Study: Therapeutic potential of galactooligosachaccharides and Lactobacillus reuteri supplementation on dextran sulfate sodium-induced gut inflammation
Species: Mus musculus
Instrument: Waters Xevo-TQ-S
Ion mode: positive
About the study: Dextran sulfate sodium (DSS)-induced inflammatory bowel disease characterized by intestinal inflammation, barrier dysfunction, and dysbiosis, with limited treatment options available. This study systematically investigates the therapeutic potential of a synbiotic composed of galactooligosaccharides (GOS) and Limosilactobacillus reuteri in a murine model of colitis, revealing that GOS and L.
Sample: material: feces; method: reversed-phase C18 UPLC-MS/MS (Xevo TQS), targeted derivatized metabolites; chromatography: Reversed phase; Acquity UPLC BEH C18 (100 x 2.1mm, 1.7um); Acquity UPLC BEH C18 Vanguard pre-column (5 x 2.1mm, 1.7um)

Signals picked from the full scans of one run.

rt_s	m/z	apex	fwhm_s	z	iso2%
401	132.000	2.3e4	4	-	-
402	517.000	2.1e4	3	-	-
404	406.100	2.3e6	3	-	-
409	132.000	1.3e4	5	-	-
417	132.000	1.8e4	3	-	-
419	406.100	1.9e4	3	-	-
425	132.000	2.5e4	2	-	-
425	517.000	4.9e4	2	-	-
427	406.100	1.6e4	2	-	-
